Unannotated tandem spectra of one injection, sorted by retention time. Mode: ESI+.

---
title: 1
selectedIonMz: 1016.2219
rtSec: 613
masses: [1016.2083,87.0438,995.1879,995.6833,994.6840,1013.7164,117.0943,1012.7208,1013.2361,795.5547,738.5090,931.6401,679.4606,371.2360,157.1214,796.5606,563.3899,261.1695,904.1821,175.1316,337.1058,591.3622,1008.7673,203.1288,994.5716,264.1947,991.0929,1009.6964]
heights: [100,39,31,23,23,21,21,15,14,13,13,13,13,12,11,10,10,9,9,9,9,9,9,8,8,8,8,8]

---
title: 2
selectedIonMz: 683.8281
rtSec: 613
masses: [87.0432,267.1777,366.1398,117.0903,679.4721,680.4714,621.4243,365.1337,215.1402,680.9756,389.2509,338.1088,438.2854,447.2948,681.2147,367.1418,186.1253,505.3293,337.1026,305.8682,563.3675,467.3171,233.1753,175.1340,273.1862,248.1623,466.3061]
heights: [100,89,87,78,77,66,63,59,58,55,55,50,49,49,48,48,47,46,45,41,41,40,40,39,38,37,32]

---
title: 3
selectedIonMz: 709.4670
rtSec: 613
masses: [365.1345,687.1366,686.7994,366.1365,687.8006,706.4867,706.1398,337.1056,367.1382,707.4758,705.8011,705.4592,706.4348,687.4641,686.4567,546.0017,707.4098,687.4105,686.1221,694.8013,688.1416,701.5310,604.4048,315.1748,377.2556,226.9523,625.0121,322.2326]
heights: [100,49,37,22,18,17,13,12,11,11,10,10,10,9,8,8,8,7,7,6,6,6,6,5,5,5,5,5]

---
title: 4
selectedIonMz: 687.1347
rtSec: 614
masses: [687.1356,685.4364,685.1481,117.0896,684.8016,81.0309,87.0439,679.4628,186.1227,684.4631,305.8710,215.1447,99.0794,267.1794,325.2204,447.2935,175.1301,409.2639,621.4095,233.1732,302.2079,363.9134,467.3035,244.1658,438.7951,680.4703,380.2443,505.3348]
heights: [100,18,7,6,5,5,4,4,4,4,3,3,3,3,3,3,2,2,2,2,2,2,2,2,2,2,1,1]

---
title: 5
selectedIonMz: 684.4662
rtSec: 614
masses: [684.4654,87.0437,621.4186,679.4705,247.8304,447.2971,244.1679,380.2411,371.2400,186.1276,99.0807,389.2465,233.1721,175.1331,229.1433,438.7964,438.2913,496.3346,563.3820,305.8737,467.3061,505.3340,117.0912,215.1459,409.2679,564.3825,331.2147,680.9652]
heights: [100,76,64,64,62,51,50,46,45,44,43,42,42,42,42,39,37,36,36,34,32,32,30,30,29,28,27,27]

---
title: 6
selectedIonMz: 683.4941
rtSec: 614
masses: [87.0438,117.0901,366.1399,365.1342,679.4604,447.2911,389.2529,81.0304,325.2213,680.4545,337.0984,247.8321,244.1655,273.1895,563.3783,621.4236,175.1335,267.1801,680.7195,186.1228,438.2924,681.2127,467.3187,505.3300,215.1466,409.2710,235.1613,438.7914]
heights: [100,96,90,83,80,75,74,67,65,65,64,57,56,56,52,47,46,45,43,43,42,39,39,37,36,36,35,33]

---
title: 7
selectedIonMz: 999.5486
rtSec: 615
masses: [337.1042,685.4321,338.1078,686.4402]
heights: [100,22,20,11]

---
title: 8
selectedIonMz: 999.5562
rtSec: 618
masses: [337.1046,338.1102,685.4357,686.4365]
heights: [100,18,16,6]

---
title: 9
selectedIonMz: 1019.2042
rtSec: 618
masses: [1019.2051,1017.6794,1016.7302,1016.2148,1015.7029,1017.2361,1015.2009,87.0438,795.5401,233.1736,994.6679,911.6302,737.5007,679.4557,447.2857,854.5893,969.6697,1014.7572,313.1986,685.4229,175.1306,995.1718,117.0902,853.5884,505.3369,621.4110,563.3694,203.1254]
heights: [100,24,15,15,10,9,6,4,2,2,2,2,2,2,2,1,1,1,1,1,1,1,1,1,1,1,1,1]

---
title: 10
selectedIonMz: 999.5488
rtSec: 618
masses: [337.1038,338.1068,685.4337,686.4340,339.1094]
heights: [100,23,19,5,5]

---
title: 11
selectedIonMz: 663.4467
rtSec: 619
masses: [663.4482,495.2659,551.3285,607.3862,552.3401,383.1418,439.2008,661.4486,496.2655,384.1432,608.3923,551.2628,226.9500,200.1272,101.0702,173.1144,311.2906,440.2023,496.2288,660.5773,157.1238,661.3980,251.0480,407.3362,267.1663,149.0237,302.2051,350.2168]
heights: [100,56,39,34,26,21,20,17,15,15,12,9,8,8,8,8,8,8,7,7,7,7,7,7,6,6,6,6]

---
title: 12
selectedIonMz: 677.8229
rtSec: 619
masses: [365.1352,337.1040,663.4473,495.2636,551.3287,607.3881,383.1443,366.1365,439.2060,117.0891,327.0795,675.4551,447.2909,409.2691,664.4684,496.3363,389.2567,267.1715,467.8089,338.1052,505.3390,675.9484,467.3093,273.1871,621.4151,313.1999,286.8640,608.3979]
heights: [100,55,41,27,25,19,17,17,16,16,13,13,12,12,11,11,10,9,9,8,8,8,8,8,8,7,7,7]

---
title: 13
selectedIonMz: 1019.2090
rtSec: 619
masses: [1019.2081,1017.6830,1016.2297,1016.7283,1017.2296,1015.6942,1015.1925,87.0425,117.0904,505.3278,796.5539,564.3834,795.5527,853.5805,621.4179,685.4384,738.5114,737.4993,1016.8761,911.6485,995.1880]
heights: [100,26,17,15,13,7,4,3,2,2,2,2,1,1,1,1,1,1,1,1,1]

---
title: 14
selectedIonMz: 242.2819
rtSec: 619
masses: [242.2843,90.9795,106.9461,208.8838,141.0872,85.1031,133.9708,239.2826]
heights: [100,7,5,4,3,3,3,3]

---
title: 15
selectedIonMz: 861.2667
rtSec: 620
masses: [861.2625,859.6062,859.2938,87.0440,795.5360,525.3587,858.5911,858.9251,802.5428,802.8611,233.1779,117.0907,611.9554,215.1558,621.4141,467.8156,487.3259,554.8859,796.6315,273.8407,201.0784,854.5934,175.1353,351.2177,858.2855,727.5145,738.4946,438.2811]
heights: [100,30,16,13,12,10,9,8,7,7,7,6,6,6,6,6,5,5,5,5,5,5,5,4,4,4,4,4]

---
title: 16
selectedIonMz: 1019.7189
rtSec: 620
masses: [1019.7150,1018.1872,1017.6891,1016.7322,1016.2314,1017.2336,1015.7050,87.0421,1015.1994,994.6931,737.5040,621.4246,854.5912,853.5859,273.1906,447.2819,911.6169,969.6861,679.4664,389.2481,795.5300,995.1921,738.4993,157.1205,563.3850,505.3213]
heights: [100,43,33,25,24,15,9,6,4,3,3,3,3,2,2,2,2,2,2,2,2,2,2,2,2,2]

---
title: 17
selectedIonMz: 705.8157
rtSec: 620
masses: [365.1375,705.8066,687.4684,686.8072,366.1404,687.1356,687.8094,703.8389,679.4606,81.0304,337.0975,466.3322,642.3329,157.1208,302.2092,634.9515,336.8961,701.9316,703.2558,226.9393,636.9538,306.2021,365.2264,694.0364,620.4197,687.9330,186.1294,703.3661]
heights: [100,62,34,31,25,24,23,11,11,11,10,9,8,7,7,7,7,6,6,6,6,6,6,6,6,6,6,6]

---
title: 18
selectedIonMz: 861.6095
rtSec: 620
masses: [861.6005,859.2838,859.6116,859.9316,525.3580,803.2086,621.4160,853.6003,859.9742,525.8490,506.3350,371.2415,580.5224,858.0743,583.9042,612.4306,858.5705,858.6271,858.9467,215.1423,438.2866,641.4449,383.2650,409.2694,81.0304,583.4073,857.6156,575.3845]
heights: [100,27,19,11,8,8,7,7,7,6,6,6,6,6,6,6,5,5,5,5,5,5,5,5,5,5,5,5]

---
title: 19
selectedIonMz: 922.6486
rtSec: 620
masses: [922.6429,920.0183,685.4340,918.6232,918.9876,789.9875,919.3263,901.3234,918.2966,920.6423,920.1425,261.1092,157.1197,854.9631,308.9028,900.6158,857.6180,919.6365,919.9808,918.6867,870.9279,760.1605,464.4075,899.9581,685.3049,273.1921,686.4506,851.5208]
heights: [100,21,20,19,19,19,17,15,15,14,13,12,12,12,11,11,11,11,11,10,9,9,9,9,8,8,8,8]

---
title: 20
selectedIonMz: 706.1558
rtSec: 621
masses: [365.1356,706.1510,686.7979,366.1414,704.4717,687.1354,703.8138,687.4650,687.8066,704.1494,87.0447,175.1347,247.8284,703.5122,203.1290,337.1096,226.9495]
heights: [100,66,27,23,22,17,15,11,11,11,7,6,6,5,4,4,4]

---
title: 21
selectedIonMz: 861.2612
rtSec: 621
masses: [861.2679,859.2711,859.6010,854.5994,554.3571,583.8901,858.5901,117.0919,699.9948,857.5518,99.0813,802.5406,447.2986,679.4822,258.1762,325.3143,802.8690,302.2041,87.0458,853.5959,365.1330,175.1419,584.9100,429.2997,496.8474,619.3986,574.8893,350.2484]
heights: [100,15,14,8,7,6,6,5,5,5,4,4,4,4,4,4,4,3,3,3,3,3,3,3,3,3,3,3]

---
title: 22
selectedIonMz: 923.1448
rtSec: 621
masses: [923.1396,921.6164,919.9869,899.9560,918.9616,919.2903,685.4535,920.6861,920.1614,87.0462,686.7971,918.6360,919.5714,316.2173,337.0967,899.6061,885.0735,269.1892,430.9514,919.7197,921.1627,331.2378,881.4849,257.0839,338.1102,246.9784,157.1245,327.8762]
heights: [100,33,30,22,22,18,15,15,15,14,13,11,11,11,11,10,10,9,9,9,9,8,8,8,8,8,7,7]

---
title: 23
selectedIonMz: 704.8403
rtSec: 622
masses: [365.1357,337.1028,366.1414,686.8043,157.1227,687.1395,81.0298,365.0807,686.4791,175.1320,533.3333,305.2094,417.2411,505.3293,117.0855,233.1775,702.4954,229.1625,389.2446,703.1764,353.8951,322.1994,617.4387,675.7361,687.4783,690.1620,702.4345]
heights: [100,19,17,15,13,12,10,9,9,9,8,7,7,7,7,7,7,6,6,6,6,6,6,6,6,6,6]

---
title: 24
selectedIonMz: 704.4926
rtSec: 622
masses: [365.1385,704.4881,686.8017,687.1508,366.1424,702.1608,117.0935,701.4850,186.1256,466.3067,701.6057,175.1291,371.2433,421.9716,300.7019,702.4707,620.5509,344.2358,700.6534,685.5187,702.0029,100.0899,231.1599,387.2331,412.2721,226.9592,267.1815,563.3829]
heights: [100,27,25,24,18,15,13,11,11,10,9,9,8,8,8,8,7,7,7,7,7,7,7,7,7,7,7,7]

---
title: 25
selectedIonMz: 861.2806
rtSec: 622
masses: [859.6054,859.2799,99.0816,496.8253,496.3338,409.7650,859.7339,186.1222,853.5975,101.0985,859.6815,858.9765,175.1298,787.0415,687.4763,247.8377,858.5973,402.9292,612.4274,87.0439,679.4674,759.7872,858.9203,255.1553,615.4306,670.4562,851.5776,505.3510]
heights: [100,95,40,39,35,32,32,30,29,27,27,26,26,25,24,23,23,21,21,21,21,21,20,20,20,20,20,19]

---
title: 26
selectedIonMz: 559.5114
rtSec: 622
masses: [559.5139,226.9500,515.3113,457.2749,145.0900,557.5207,87.0436,556.4387,360.0840,531.2795,557.4008,219.0602,327.3127,90.9773,158.9645,557.3684,557.4584,399.2375,355.2557,494.9903,288.9948,329.1511,337.1055,523.0276,132.9913,255.1586,428.6816,99.0803]
heights: [100,8,8,6,6,6,5,5,4,4,4,4,4,4,4,4,4,3,3,3,3,3,3,3,3,3,3,3]

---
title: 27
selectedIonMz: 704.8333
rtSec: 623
masses: [365.1352,366.1391,704.8314,87.0463,316.2042,175.1344,285.8466,702.4857,365.0954,345.2306,686.7949,687.1257,233.1748,337.1018,99.0820,305.8718,438.2890,391.2389,363.2430,603.4189,410.2752,679.4695,81.0314,524.3450,157.1187,237.8277,313.2017,351.2372]
heights: [100,27,18,13,12,8,8,8,8,8,7,7,7,7,7,7,7,6,6,6,6,6,6,6,5,5,5,5]

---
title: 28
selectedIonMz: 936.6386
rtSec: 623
masses: [936.6424,934.6632,913.6406,933.1393,914.1383,934.1620,687.4755,932.6699,933.3130,226.9519,163.0002,932.1406,933.6677,99.0785,758.0221,371.2402,933.9593,925.1288,157.1257,914.6353,919.3226,915.6572,934.3114,427.2640,356.2263,140.0600,932.8328,933.5499]
heights: [100,54,23,21,17,17,15,13,13,12,11,11,11,11,11,11,10,10,9,9,9,9,9,9,8,8,8,8]

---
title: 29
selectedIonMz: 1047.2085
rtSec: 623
masses: [1047.2079,1045.2439,1044.2291,81.0317,1018.6914,87.0395,1044.7826,1024.6835,1045.6924,99.0829,1044.7346,229.1409,621.4133,1038.1068,1019.2196,384.2827,872.7079,813.6735,256.1620,679.4544,1043.2598,1044.6545,261.1577,310.2087,521.1336,709.4688,1017.7560,1023.6235]
heights: [100,19,16,11,9,9,8,8,8,8,7,7,6,6,6,6,6,6,6,6,6,6,5,5,5,5,5,5]

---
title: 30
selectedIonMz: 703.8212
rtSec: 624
masses: [365.1354,87.0429,703.8174,81.0309,117.0906,229.1427,267.1763,215.1441,539.8489,360.2425,702.0179,203.1270,686.8193,702.1596,175.1274,701.8840,337.1018,700.4635,662.5111,669.4294,380.7518,99.0813,233.1738,540.3815,657.9834]
heights: [100,71,31,26,25,24,23,22,17,16,16,16,16,15,14,14,14,14,13,13,13,12,12,12,12]

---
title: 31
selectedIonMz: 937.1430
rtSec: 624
masses: [937.1413,934.1655,934.6740,935.1531,914.1105,914.6256,902.6001,273.1067,901.6091,861.0568,682.8162,684.9421,215.1690,226.9470,316.2194,932.6294,340.8891,880.2909,213.1095,886.7194,901.3873,162.9933,514.8311,903.1044,344.1730,515.8321,284.1983,317.0002]
heights: [100,25,19,15,7,7,6,6,6,5,5,5,5,5,5,5,5,5,5,5,5,4,4,4,4,4,4,4]

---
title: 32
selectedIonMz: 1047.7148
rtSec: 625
masses: [1047.7167,1045.2384,1044.7321,87.0423,1023.7014,1044.2417,1045.7494,1018.7084,706.4885,337.1080,1024.1769,273.1903,291.2139,1025.6829,1045.9100,238.1430,701.2894,948.0193,928.7593,952.6544,341.1950,975.3389,1024.2368,950.2643,271.1528,699.4985,876.9289,960.6503]
heights: [100,27,26,18,16,16,14,7,6,5,5,4,4,4,4,4,4,4,4,4,4,4,4,4,3,3,3,3]

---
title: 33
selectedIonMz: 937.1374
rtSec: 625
masses: [937.1370,934.1588,934.6672,935.1751,157.1245,87.0423,914.1490,245.1740,933.1332,934.2761,901.5834,99.0807,902.1122,932.6528,914.6238,913.6496,423.0495,322.2126,839.4410,774.5553,312.6899,600.2012,372.1967,703.0214,564.9756,741.3968,226.9507,264.1831]
heights: [100,32,23,16,11,10,10,9,8,8,8,8,7,7,7,7,6,6,5,5,5,5,5,5,4,4,4,4]

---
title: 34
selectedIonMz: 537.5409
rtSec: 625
masses: [282.2802,283.2823,299.3056,281.2934,284.2811,300.3064]
heights: [100,37,18,15,6,5]

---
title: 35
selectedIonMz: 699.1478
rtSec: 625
masses: [696.4702,696.1331,87.0427,696.8038,695.9787,117.0869,186.1243,226.9609,175.1339,200.1246,560.5255,697.4597,697.1450,337.0957,695.7918,389.2565,447.2997,680.4764,99.0794,233.1790,559.5155,273.2031,467.1890,338.1145,697.5648,247.8313,267.1717,563.3715]
heights: [100,84,64,63,38,38,36,36,34,31,30,29,28,27,27,26,23,23,22,22,21,20,20,19,19,19,18,18]

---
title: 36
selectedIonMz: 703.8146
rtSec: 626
masses: [365.1356,87.0434,703.8217,117.0927,366.1389,273.1890,380.2456,244.1742,700.4768,233.1740,186.1264,203.1263,387.2332,81.0320,287.1794,313.2075,402.9447,438.8106,267.1760,409.2672,699.9641,229.1411,430.2852,180.8826]
heights: [100,67,64,38,34,31,26,24,21,21,20,20,19,19,18,18,18,18,17,17,17,17,16,16]

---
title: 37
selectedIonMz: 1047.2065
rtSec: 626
masses: [1047.2047,1044.2131,1045.2296,87.0433,1044.7388,1023.6932,1024.6837,117.0886,1024.2340,99.0819,995.2011,234.1785,1045.0155,679.4688,845.6216,175.1363,491.9176,101.0945,821.5687,736.4844,1041.5657,352.2136,964.6278,1025.2404,215.1468,448.2987,355.2482,397.2781]
heights: [100,20,16,15,9,8,6,5,5,4,4,4,4,3,3,3,2,2,2,2,2,2,2,2,2,2,2,2]

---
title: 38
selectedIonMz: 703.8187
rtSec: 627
masses: [365.1343,703.8112,87.0432,117.0908,258.1639,233.1721,295.8568,247.8274,81.0318,447.2911,679.4578,175.1301,186.1263,287.6852,306.1970,203.1259,677.4488,409.2711,273.1909,200.1219,622.4229,505.3269,363.9117,621.4291,362.2690]
heights: [100,56,54,44,33,32,27,24,22,21,21,20,20,20,20,18,18,18,18,17,17,16,16,16,15]

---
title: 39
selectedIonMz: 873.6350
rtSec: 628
masses: [559.5162,560.5222,561.5298]
heights: [100,40,5]

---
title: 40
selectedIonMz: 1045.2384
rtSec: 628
masses: [87.0424,1042.2482,1025.1964,212.1412,995.6880,1043.2894,1023.7151,1037.6874,283.1461,313.2119,81.0348,745.1703,1024.1981,117.0918,261.1677,1040.7034,1042.7427,707.4355,911.6364,1040.6106,203.1315,853.5789,1041.7340,200.1254,261.1897,764.0864,329.1963,1026.2112]
heights: [100,55,34,33,32,32,31,31,30,30,28,27,26,25,25,23,23,22,22,22,20,20,20,20,20,20,19,19]

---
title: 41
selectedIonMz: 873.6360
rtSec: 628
masses: [559.5201,560.5181,561.5165,870.6035,872.1074,560.4703,871.1085,871.6155]
heights: [100,35,8,8,6,6,6,4]

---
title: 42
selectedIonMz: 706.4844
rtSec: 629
masses: [706.4850,704.4882,365.1355,704.1478,704.8301,87.0432,703.8071,325.2195,496.3271,305.8736,186.1211,175.1328,99.0802,244.1659,409.2634,117.0918,679.4605,81.0312,215.1451,389.2502,200.1198,233.1728,363.9175,698.8259,467.3099,704.9756,505.3339,563.3798]
heights: [100,10,10,8,7,7,4,3,3,3,2,2,2,2,2,2,2,2,2,2,2,2,2,2,2,2,2,2]

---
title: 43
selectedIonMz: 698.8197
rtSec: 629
masses: [559.5155,560.5169,696.4711,117.0905,247.8290,81.0289,621.4173,175.1342,696.1329,409.2673,186.1220,505.3231,545.3632,157.1243,215.1481,496.3271,695.2179,563.3735,99.0799,467.3066,233.1739,695.4643,284.8776,408.7708,696.7977,369.2571,525.8526,554.3719]
heights: [100,38,36,34,27,26,19,18,16,15,15,14,14,14,14,13,13,13,13,13,11,11,10,10,10,10,10,10]

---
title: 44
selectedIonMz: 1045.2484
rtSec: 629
masses: [87.0444,1045.2383,1023.6932,313.1985,428.1712,1024.7096,203.1273,621.4110,1042.2444,88.0479,563.3760,117.0872,475.2836,654.4293,737.4844,1041.7509,911.6421,942.6462,357.2221,1037.2554,957.3246,506.3601,1039.4281,1042.7754,341.1982,737.5147,429.2987,610.7524]
heights: [100,89,31,22,22,21,21,20,19,19,18,17,15,15,15,15,14,14,14,13,13,13,12,12,12,12,11,11]

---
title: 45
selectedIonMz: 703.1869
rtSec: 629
masses: [87.0439,365.1364,117.0908,81.0307,679.4523,699.4658,247.8277,699.9893,467.3080,229.1420,175.1299,363.9160,325.2229,233.1794,313.1988,286.8586,200.1256,244.1648,331.2075,215.1433,447.2904,680.4650,351.2276,563.3784,186.1201,496.3311,621.4184]
heights: [100,87,84,53,48,45,44,44,43,38,38,38,36,36,36,35,33,32,31,31,31,31,30,29,29,29,28]

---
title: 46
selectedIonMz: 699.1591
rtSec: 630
masses: [87.0450,467.3069,696.4695,244.1694,559.5158,409.2728,438.3005,560.5208,175.1351,696.8054,117.0886,233.1810,273.1862,101.0937,505.3375,696.1323,81.0290,621.4223,306.2170,351.2264,697.4657,525.8578,697.0029,118.0948,157.1041,389.2518,215.1435,695.7903]
heights: [100,57,50,46,45,40,39,39,38,37,32,32,31,30,29,29,28,27,26,26,26,25,25,24,24,24,22,22]

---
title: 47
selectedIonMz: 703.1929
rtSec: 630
masses: [117.0900,365.1352,447.2904,87.0432,305.8713,247.8280,81.0320,699.4783,505.3348,679.4602,496.8289,467.3141,621.4216,699.1561,200.1223,371.2363,267.1805,233.1760,175.1341,99.0804,699.9773,186.1232,700.4723,467.8135,325.2216,409.2732,363.9112,364.2522]
heights: [100,74,68,63,59,57,53,53,48,46,44,43,42,41,39,39,38,37,34,34,34,33,33,32,31,31,29,29]

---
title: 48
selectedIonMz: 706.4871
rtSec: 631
masses: [706.4854,365.1359,704.8287,704.4952,87.0449,704.1511,215.1443,703.8253,679.4608,621.4142,325.2192,117.0892,305.8718,81.0306,247.8325,409.2721,157.1239,175.1338,186.1240,306.2030,273.1923,563.3806,496.3250,505.3376,389.2531,704.9749,467.3063,496.8332]
heights: [100,9,8,8,5,4,3,3,3,3,2,2,2,2,2,2,2,2,2,2,2,2,2,2,2,2,2,2]

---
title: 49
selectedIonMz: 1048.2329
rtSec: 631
masses: [1048.2311,1046.7096,1045.2363,1044.7307,1045.7383,1046.2532,1044.2234,1046.5137,1024.2118,621.4111,795.5404,853.5795,87.0423]
heights: [100,84,22,19,14,10,7,5,4,4,4,4,3]

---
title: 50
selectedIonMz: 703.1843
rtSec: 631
masses: [117.0919,365.1376,621.4224,496.3301,467.3026,363.9203,438.2896,247.8292,699.4787,505.3372,244.1671,447.2959,699.9854,87.0420,679.4625,699.1570,99.0797,175.1328,287.1864,157.1236,563.3718,305.8712,325.2202,389.2532,380.7500,525.3504,267.1773,487.3323]
heights: [100,97,55,53,48,45,45,44,42,41,41,34,33,33,33,33,32,30,30,30,28,28,28,28,27,27,27,26]

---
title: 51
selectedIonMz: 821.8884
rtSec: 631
masses: [821.8865,820.2319,87.0436,818.5935,258.1652,819.9041,337.1042,423.2708,158.1966,233.1732,819.5731,117.9483,786.0497,686.4508,802.3669,819.7798,387.2440,484.1900,730.7972,514.9763,687.8110,817.8482,106.9690,763.5287,511.5719,706.4800,686.9594,765.5009]
heights: [100,23,11,10,9,8,8,7,6,6,6,6,5,5,5,5,5,5,5,5,4,4,4,4,4,4,4,4]

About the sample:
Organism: Homo sapiens
Instrument: maXis
Study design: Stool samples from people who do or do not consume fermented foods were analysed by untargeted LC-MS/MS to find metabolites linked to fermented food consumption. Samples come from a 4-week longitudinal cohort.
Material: feces
Study: Danone fermentation study
Repository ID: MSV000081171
